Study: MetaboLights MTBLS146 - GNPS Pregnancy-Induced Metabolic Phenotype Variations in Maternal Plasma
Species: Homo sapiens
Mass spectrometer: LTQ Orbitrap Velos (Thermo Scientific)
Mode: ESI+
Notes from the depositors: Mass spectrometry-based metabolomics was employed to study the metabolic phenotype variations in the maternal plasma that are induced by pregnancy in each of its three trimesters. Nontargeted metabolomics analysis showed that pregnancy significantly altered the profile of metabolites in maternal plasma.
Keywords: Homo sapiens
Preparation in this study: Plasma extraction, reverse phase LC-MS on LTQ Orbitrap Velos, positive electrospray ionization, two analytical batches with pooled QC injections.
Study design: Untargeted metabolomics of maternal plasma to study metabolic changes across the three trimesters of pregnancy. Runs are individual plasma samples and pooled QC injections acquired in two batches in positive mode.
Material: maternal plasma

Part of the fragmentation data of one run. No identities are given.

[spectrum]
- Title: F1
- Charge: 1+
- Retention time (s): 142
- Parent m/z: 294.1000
Peak m/z, INTENSITY
132.107, 189
133.117, 90
160.088, 1000
161.070, 700
247.166, 62
248.155, 108

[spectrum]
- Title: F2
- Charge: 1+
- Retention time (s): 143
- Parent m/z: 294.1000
Peak m/z, INTENSITY
132.095, 170
133.087, 56
160.059, 1000
161.050, 482
247.122, 83
248.133, 78

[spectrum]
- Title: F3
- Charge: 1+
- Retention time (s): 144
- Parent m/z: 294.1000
Peak m/z, INTENSITY
132.085, 173
133.105, 90
160.079, 1000
161.075, 631
247.142, 72
248.151, 114

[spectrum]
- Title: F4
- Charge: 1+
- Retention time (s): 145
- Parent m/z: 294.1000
Peak m/z, INTENSITY
132.144, 173
133.125, 91
160.130, 1000
161.091, 715
247.192, 66
248.163, 104

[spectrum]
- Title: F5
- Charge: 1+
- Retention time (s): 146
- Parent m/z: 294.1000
Peak m/z, INTENSITY
132.098, 188
133.112, 111
160.108, 1000
161.071, 747
247.115, 60
248.160, 122

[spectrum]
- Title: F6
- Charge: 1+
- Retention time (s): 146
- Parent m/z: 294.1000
Peak m/z, INTENSITY
132.098, 171
133.109, 61
160.102, 1000
161.076, 516
247.170, 88
248.169, 76

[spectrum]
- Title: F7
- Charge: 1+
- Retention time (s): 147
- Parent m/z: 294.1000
Peak m/z, INTENSITY
132.079, 192
133.094, 100
160.058, 1000
161.045, 745
247.129, 57
248.129, 114

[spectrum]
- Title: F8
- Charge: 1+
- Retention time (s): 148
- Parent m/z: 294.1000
Peak m/z, INTENSITY
132.076, 171
133.084, 60
160.097, 1000
161.067, 458
247.138, 77
248.160, 68

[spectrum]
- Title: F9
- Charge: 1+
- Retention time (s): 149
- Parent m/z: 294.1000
Peak m/z, INTENSITY
132.125, 191
133.104, 80
160.076, 1000
161.072, 629
247.123, 70
248.142, 98

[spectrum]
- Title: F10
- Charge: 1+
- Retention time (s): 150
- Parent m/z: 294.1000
Peak m/z, INTENSITY
132.102, 164
133.092, 84
160.073, 1000
161.083, 679
247.128, 60
248.121, 93

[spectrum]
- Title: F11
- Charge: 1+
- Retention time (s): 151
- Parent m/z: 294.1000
Peak m/z, INTENSITY
132.090, 190
133.070, 109
160.098, 1000
161.069, 753
247.177, 60
248.185, 109

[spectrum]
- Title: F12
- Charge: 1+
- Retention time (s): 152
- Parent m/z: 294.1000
Peak m/z, INTENSITY
132.102, 181
133.095, 89
160.103, 1000
161.063, 734
247.120, 54
248.157, 104

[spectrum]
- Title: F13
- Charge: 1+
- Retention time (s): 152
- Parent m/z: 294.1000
Peak m/z, INTENSITY
132.118, 168
133.127, 68
160.086, 1000
161.091, 569
247.131, 72
248.158, 74

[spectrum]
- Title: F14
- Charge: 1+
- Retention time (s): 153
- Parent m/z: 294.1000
Peak m/z, INTENSITY
132.072, 188
133.086, 73
160.052, 1000
161.029, 572
247.068, 64
248.117, 80

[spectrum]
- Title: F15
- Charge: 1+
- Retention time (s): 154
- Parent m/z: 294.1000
Peak m/z, INTENSITY
132.082, 187
133.094, 108
160.086, 1000
161.071, 817
247.158, 62
248.152, 120

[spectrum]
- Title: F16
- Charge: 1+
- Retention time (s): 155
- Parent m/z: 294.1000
Peak m/z, INTENSITY
132.073, 181
133.075, 89
160.075, 1000
161.036, 664
247.091, 63
248.114, 100

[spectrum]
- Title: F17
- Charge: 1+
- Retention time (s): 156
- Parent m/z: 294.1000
Peak m/z, INTENSITY
132.096, 182
133.118, 62
160.062, 1000
161.073, 511
247.145, 93
248.134, 84

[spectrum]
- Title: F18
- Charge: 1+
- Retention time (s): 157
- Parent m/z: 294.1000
Peak m/z, INTENSITY
132.082, 181
133.083, 55
160.083, 1000
161.054, 462
247.145, 69
248.159, 72

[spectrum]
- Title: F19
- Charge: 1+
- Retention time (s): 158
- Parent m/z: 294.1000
Peak m/z, INTENSITY
132.077, 179
133.048, 85
160.058, 1000
161.038, 651
247.146, 63
248.143, 97

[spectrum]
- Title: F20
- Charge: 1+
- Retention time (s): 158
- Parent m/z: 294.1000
Peak m/z, INTENSITY
132.089, 172
133.092, 73
160.073, 1000
161.053, 532
247.154, 79
248.107, 80

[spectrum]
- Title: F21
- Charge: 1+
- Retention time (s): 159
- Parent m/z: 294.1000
Peak m/z, INTENSITY
132.068, 175
133.104, 50
160.078, 1000
161.050, 471
247.118, 76
248.117, 74

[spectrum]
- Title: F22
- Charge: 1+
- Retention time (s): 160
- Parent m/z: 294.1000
Peak m/z, INTENSITY
132.050, 181
133.079, 96
160.061, 1000
161.051, 777
247.115, 60
248.133, 122

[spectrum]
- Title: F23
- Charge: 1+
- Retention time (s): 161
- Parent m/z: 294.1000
Peak m/z, INTENSITY
132.131, 174
133.102, 63
160.151, 1000
161.080, 531
247.140, 73
248.164, 81

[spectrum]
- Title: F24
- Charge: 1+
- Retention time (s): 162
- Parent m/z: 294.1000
Peak m/z, INTENSITY
132.135, 206
133.124, 96
160.088, 1000
161.090, 790
247.208, 65
248.178, 128

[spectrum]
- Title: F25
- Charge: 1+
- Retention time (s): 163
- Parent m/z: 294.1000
Peak m/z, INTENSITY
132.097, 177
133.065, 75
160.043, 1000
161.046, 538
247.126, 92
248.142, 84

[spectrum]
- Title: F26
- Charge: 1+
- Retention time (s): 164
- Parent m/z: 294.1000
Peak m/z, INTENSITY
132.099, 161
133.129, 74
160.059, 1000
161.065, 535
247.115, 74
248.107, 74

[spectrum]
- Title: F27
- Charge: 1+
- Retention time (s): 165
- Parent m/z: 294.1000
Peak m/z, INTENSITY
132.112, 183
133.127, 80
160.076, 1000
161.087, 623
247.157, 80
248.188, 104

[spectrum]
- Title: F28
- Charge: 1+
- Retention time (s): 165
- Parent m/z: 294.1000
Peak m/z, INTENSITY
132.078, 179
133.082, 95
160.067, 1000
161.051, 695
247.133, 66
248.149, 105

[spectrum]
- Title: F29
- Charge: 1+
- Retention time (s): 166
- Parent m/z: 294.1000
Peak m/z, INTENSITY
132.094, 167
133.091, 87
160.089, 1000
161.059, 688
247.122, 61
248.170, 107

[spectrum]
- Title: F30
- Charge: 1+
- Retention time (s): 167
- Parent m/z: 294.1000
Peak m/z, INTENSITY
132.103, 175
133.097, 55
160.098, 1000
161.068, 424
247.138, 76
248.156, 74

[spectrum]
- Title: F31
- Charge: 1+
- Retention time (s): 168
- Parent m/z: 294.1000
Peak m/z, INTENSITY
132.085, 184
133.053, 68
160.059, 1000
161.070, 520
247.146, 75
248.148, 81

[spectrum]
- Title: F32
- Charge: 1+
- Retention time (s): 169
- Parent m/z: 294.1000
Peak m/z, INTENSITY
132.088, 183
133.082, 75
160.117, 1000
161.074, 601
247.134, 81
248.181, 82

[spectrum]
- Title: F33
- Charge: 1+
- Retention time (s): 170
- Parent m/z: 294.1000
Peak m/z, INTENSITY
132.109, 163
133.098, 82
160.085, 1000
161.099, 674
247.170, 66
248.160, 101

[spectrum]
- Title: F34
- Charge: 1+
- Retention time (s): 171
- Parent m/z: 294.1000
Peak m/z, INTENSITY
132.079, 173
133.095, 78
160.045, 1000
161.040, 591
247.109, 68
248.100, 99

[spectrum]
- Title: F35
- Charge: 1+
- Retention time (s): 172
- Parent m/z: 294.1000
Peak m/z, INTENSITY
132.115, 174
133.089, 58
160.097, 1000
161.077, 510
247.141, 79
248.166, 80

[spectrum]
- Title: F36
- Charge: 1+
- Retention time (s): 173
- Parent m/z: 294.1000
Peak m/z, INTENSITY
132.095, 153
133.101, 79
160.054, 1000
161.044, 544
247.117, 74
248.133, 86

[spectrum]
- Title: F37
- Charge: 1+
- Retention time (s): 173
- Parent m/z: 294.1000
Peak m/z, INTENSITY
132.116, 173
133.113, 94
160.073, 1000
161.075, 709
247.160, 67
248.158, 120

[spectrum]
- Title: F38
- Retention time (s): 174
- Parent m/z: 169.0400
Peak m/z, INTENSITY
126.046, 64
127.065, 97
141.062, 1000
151.072, 121
151.989, 333

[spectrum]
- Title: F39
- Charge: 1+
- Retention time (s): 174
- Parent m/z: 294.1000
Peak m/z, INTENSITY
132.104, 174
133.063, 57
160.060, 1000
161.054, 421
247.136, 77
248.133, 67

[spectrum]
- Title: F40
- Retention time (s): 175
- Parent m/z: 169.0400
Peak m/z, INTENSITY
126.104, 70
127.084, 104
141.068, 1000
142.048, 42
151.099, 127
152.027, 390

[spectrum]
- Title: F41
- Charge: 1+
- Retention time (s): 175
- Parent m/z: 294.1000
Peak m/z, INTENSITY
132.091, 160
133.084, 70
160.080, 1000
161.052, 555
247.133, 72
248.126, 88

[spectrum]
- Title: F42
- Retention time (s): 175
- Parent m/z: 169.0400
Peak m/z, INTENSITY
123.119, 45
126.126, 78
127.091, 81
141.031, 1000
151.155, 106
152.020, 296

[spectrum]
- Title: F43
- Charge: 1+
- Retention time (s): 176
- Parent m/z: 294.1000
Peak m/z, INTENSITY
132.099, 161
133.113, 70
160.101, 1000
161.071, 505
247.127, 82
248.181, 75

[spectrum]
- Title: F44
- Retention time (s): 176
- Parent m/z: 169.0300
Peak m/z, INTENSITY
126.048, 63
127.032, 120
141.010, 1000
151.061, 107
151.976, 319

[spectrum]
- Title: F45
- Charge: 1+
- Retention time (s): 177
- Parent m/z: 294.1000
Peak m/z, INTENSITY
132.091, 189
133.086, 59
160.053, 1000
161.063, 513
247.104, 70
248.126, 74

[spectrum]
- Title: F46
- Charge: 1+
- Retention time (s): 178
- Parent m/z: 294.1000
Peak m/z, INTENSITY
132.098, 169
133.082, 77
160.083, 1000
161.078, 641
247.111, 70
248.161, 86

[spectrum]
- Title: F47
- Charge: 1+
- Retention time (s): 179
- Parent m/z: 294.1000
Peak m/z, INTENSITY
132.098, 190
133.078, 101
160.069, 1000
161.070, 791
247.137, 63
248.126, 110

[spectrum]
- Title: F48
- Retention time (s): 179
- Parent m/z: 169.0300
Peak m/z, INTENSITY
123.086, 44
126.068, 82
127.062, 113
141.067, 1000
151.100, 98
151.984, 380

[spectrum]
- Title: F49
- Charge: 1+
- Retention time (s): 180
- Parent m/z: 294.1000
Peak m/z, INTENSITY
132.093, 176
133.081, 78
160.072, 1000
161.083, 596
247.163, 73
248.136, 98

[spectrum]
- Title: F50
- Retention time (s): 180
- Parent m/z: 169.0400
Peak m/z, INTENSITY
126.043, 86
127.129, 100
141.044, 1000
151.059, 123
151.988, 348

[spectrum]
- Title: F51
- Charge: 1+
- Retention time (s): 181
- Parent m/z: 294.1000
Peak m/z, INTENSITY
132.126, 169
133.094, 58
160.101, 1000
161.073, 446
247.162, 75
248.150, 80

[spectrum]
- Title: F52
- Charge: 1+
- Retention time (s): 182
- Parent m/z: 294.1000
Peak m/z, INTENSITY
132.127, 186
133.095, 100
160.087, 1000
161.068, 741
247.154, 63
248.138, 102

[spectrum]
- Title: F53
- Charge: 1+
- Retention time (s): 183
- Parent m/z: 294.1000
Peak m/z, INTENSITY
132.076, 173
133.103, 57
160.094, 1000
161.095, 461
247.172, 77
248.168, 70

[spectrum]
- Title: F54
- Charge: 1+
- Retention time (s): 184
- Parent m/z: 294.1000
Peak m/z, INTENSITY
132.119, 172
133.138, 71
160.075, 1000
161.056, 588
247.158, 65
248.162, 100

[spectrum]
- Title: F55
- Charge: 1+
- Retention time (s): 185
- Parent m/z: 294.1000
Peak m/z, INTENSITY
132.072, 171
133.068, 80
160.041, 1000
161.050, 575
247.142, 73
248.095, 81

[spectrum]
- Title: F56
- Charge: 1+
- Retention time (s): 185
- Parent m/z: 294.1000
Peak m/z, INTENSITY
132.130, 175
133.140, 71
160.115, 1000
161.096, 559
247.162, 63
248.180, 83

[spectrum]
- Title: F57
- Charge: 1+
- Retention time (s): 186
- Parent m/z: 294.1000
Peak m/z, INTENSITY
132.087, 176
133.081, 55
160.063, 1000
161.074, 430
247.150, 78
248.140, 64

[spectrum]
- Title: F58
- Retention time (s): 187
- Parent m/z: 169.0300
Peak m/z, INTENSITY
126.023, 86
127.113, 106
141.010, 1000
142.021, 42
151.082, 74
151.987, 316

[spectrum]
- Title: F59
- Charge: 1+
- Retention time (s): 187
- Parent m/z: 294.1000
Peak m/z, INTENSITY
132.069, 153
133.077, 72
160.103, 1000
161.067, 512
247.129, 67
248.123, 79

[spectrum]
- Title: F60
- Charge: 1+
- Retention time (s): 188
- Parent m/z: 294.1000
Peak m/z, INTENSITY
132.083, 171
133.085, 84
160.085, 1000
161.067, 722
247.128, 80
248.131, 118

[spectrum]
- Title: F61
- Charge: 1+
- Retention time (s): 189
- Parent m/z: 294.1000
Peak m/z, INTENSITY
132.083, 169
133.111, 59
160.066, 1000
161.064, 469
247.145, 77
248.150, 74

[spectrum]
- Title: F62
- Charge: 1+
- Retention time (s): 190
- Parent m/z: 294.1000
Peak m/z, INTENSITY
132.081, 177
133.079, 66
160.084, 1000
161.052, 462
247.106, 82
248.110, 73

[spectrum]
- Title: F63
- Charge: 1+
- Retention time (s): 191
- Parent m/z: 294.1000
Peak m/z, INTENSITY
132.118, 175
133.086, 61
160.059, 1000
161.051, 438
247.120, 87
248.191, 69

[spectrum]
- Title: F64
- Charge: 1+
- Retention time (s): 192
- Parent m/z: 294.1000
Peak m/z, INTENSITY
132.108, 167
133.106, 51
160.123, 1000
161.090, 471
247.170, 80
248.135, 67

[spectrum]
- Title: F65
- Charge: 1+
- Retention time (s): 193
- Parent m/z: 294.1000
Peak m/z, INTENSITY
132.078, 170
133.074, 95
160.074, 1000
161.063, 753
247.136, 63
248.126, 111

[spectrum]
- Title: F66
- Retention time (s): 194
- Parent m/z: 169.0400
Peak m/z, INTENSITY
126.107, 105
127.110, 70
141.056, 1000
142.052, 43
151.084, 97
152.049, 300

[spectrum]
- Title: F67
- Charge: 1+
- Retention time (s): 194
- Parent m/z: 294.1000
Peak m/z, INTENSITY
132.073, 176
133.097, 100
160.061, 1000
161.066, 725
247.133, 63
248.144, 113

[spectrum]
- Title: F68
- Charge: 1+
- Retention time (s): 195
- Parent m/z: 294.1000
Peak m/z, INTENSITY
132.082, 180
133.094, 83
160.073, 1000
161.045, 688
247.064, 67
248.111, 124

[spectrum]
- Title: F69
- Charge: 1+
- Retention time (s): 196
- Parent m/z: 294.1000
Peak m/z, INTENSITY
132.097, 174
133.076, 79
160.065, 1000
161.053, 625
247.117, 75
248.149, 91

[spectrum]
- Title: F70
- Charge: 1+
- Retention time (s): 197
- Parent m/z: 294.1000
Peak m/z, INTENSITY
132.101, 199
133.095, 82
160.062, 1000
161.050, 756
247.148, 56
248.113, 111

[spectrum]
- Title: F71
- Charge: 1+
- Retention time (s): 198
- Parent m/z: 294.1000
Peak m/z, INTENSITY
132.051, 182
133.069, 61
160.057, 1000
161.051, 504
247.125, 86
248.129, 81

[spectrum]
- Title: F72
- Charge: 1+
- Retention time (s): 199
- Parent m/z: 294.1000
Peak m/z, INTENSITY
132.122, 173
133.101, 93
160.088, 1000
161.076, 732
247.150, 57
248.162, 112

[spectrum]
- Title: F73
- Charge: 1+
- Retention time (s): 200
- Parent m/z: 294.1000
Peak m/z, INTENSITY
132.105, 166
133.118, 87
160.087, 1000
161.074, 697
247.140, 60
248.122, 108

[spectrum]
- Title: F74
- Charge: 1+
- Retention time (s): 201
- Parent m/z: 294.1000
Peak m/z, INTENSITY
132.094, 192
133.080, 88
160.090, 1000
161.059, 688
247.102, 62
248.108, 107

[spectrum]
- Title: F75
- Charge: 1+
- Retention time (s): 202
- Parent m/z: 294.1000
Peak m/z, INTENSITY
132.108, 179
133.078, 56
160.013, 1000
161.039, 426
247.144, 87
248.158, 68

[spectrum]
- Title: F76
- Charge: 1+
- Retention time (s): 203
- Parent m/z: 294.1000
Peak m/z, INTENSITY
132.100, 181
133.080, 95
160.097, 1000
161.080, 726
247.113, 59
248.137, 125

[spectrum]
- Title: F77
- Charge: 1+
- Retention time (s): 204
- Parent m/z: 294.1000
Peak m/z, INTENSITY
132.083, 167
133.077, 49
160.031, 1000
161.016, 365
247.096, 78
248.098, 57

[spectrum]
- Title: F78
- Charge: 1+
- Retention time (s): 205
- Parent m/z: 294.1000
Peak m/z, INTENSITY
132.059, 160
133.077, 50
160.057, 1000
161.050, 383
247.118, 81
248.119, 69

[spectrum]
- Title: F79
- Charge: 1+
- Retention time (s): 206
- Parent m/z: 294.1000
Peak m/z, INTENSITY
132.108, 187
133.113, 94
160.107, 1000
161.077, 744
247.158, 61
248.183, 125

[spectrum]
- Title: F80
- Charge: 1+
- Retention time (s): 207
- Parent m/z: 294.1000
Peak m/z, INTENSITY
132.109, 171
133.075, 59
160.068, 1000
161.042, 426
247.159, 79
248.144, 66

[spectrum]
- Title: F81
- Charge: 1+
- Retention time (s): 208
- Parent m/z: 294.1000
Peak m/z, INTENSITY
132.072, 177
133.063, 77
160.030, 1000
161.059, 652
247.092, 78
248.119, 101

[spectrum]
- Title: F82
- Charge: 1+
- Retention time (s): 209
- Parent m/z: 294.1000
Peak m/z, INTENSITY
132.105, 168
133.138, 74
160.120, 1000
161.104, 589
247.173, 65
248.188, 97

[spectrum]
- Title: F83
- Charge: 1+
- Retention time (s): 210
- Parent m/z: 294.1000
Peak m/z, INTENSITY
132.097, 166
133.104, 77
160.122, 1000
161.078, 562
247.149, 76
248.164, 88

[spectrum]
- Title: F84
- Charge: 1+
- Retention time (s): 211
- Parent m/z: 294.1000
Peak m/z, INTENSITY
132.084, 171
133.079, 93
160.101, 1000
161.065, 715
247.158, 60
248.147, 118

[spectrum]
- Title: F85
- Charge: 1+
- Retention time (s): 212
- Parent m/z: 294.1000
Peak m/z, INTENSITY
132.105, 186
133.098, 76
160.081, 1000
161.086, 512
247.137, 76
248.131, 87

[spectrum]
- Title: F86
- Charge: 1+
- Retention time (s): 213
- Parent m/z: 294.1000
Peak m/z, INTENSITY
132.086, 170
133.077, 64
160.078, 1000
161.051, 466
247.129, 75
248.118, 69

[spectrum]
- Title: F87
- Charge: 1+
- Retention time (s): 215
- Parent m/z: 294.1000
Peak m/z, INTENSITY
132.057, 173
133.067, 73
160.037, 1000
161.047, 532
247.079, 83
248.111, 87

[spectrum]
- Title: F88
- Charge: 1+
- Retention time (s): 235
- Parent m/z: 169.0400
Peak m/z, INTENSITY
126.063, 76
127.073, 67
141.064, 1000
151.088, 109
152.042, 341

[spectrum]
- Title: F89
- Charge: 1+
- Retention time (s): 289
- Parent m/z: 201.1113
Peak m/z, INTENSITY
101.125, 46
111.064, 266
129.089, 1000
147.032, 70
183.103, 958

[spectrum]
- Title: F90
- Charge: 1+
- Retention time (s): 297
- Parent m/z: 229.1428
Peak m/z, INTENSITY
111.095, 62
129.103, 350
142.140, 160
147.078, 428
193.135, 118
211.183, 1000

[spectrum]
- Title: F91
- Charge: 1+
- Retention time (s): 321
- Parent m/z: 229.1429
Peak m/z, INTENSITY
83.116, 41
111.131, 74
129.101, 397
141.156, 43
142.111, 99
147.110, 459
193.160, 128
211.150, 1000

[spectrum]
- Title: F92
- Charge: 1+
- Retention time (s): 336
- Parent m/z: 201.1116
Peak m/z, INTENSITY
111.102, 300
129.124, 1000
147.144, 70
169.124, 40
183.119, 967

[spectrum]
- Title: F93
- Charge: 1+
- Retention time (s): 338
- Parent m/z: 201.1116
Peak m/z, INTENSITY
101.098, 41
111.088, 276
129.066, 1000
147.021, 74
169.026, 41
183.121, 966

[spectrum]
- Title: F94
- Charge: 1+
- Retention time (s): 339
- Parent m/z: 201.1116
Peak m/z, INTENSITY
101.125, 46
111.124, 294
129.084, 1000
147.095, 71
183.167, 993

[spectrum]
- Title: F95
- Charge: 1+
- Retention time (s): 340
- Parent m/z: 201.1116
Peak m/z, INTENSITY
101.110, 40
111.070, 303
129.109, 1000
147.085, 63
183.130, 936

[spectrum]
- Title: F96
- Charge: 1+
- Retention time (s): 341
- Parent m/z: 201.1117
Peak m/z, INTENSITY
111.116, 302
129.077, 970
147.077, 67
183.111, 1000

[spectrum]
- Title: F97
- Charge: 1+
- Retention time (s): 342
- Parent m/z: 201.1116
Peak m/z, INTENSITY
111.092, 276
129.077, 965
147.084, 64
183.099, 1000

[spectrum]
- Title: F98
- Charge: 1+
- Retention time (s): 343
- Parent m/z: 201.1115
Peak m/z, INTENSITY
101.117, 45
111.097, 310
129.068, 1000
147.051, 70
183.066, 1000

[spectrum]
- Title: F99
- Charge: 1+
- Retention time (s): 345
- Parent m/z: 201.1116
Peak m/z, INTENSITY
101.082, 41
111.075, 292
129.041, 982
147.072, 73
183.063, 1000

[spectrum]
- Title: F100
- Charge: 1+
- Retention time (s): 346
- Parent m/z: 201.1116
Peak m/z, INTENSITY
111.083, 307
129.087, 1000
147.058, 71
183.091, 944
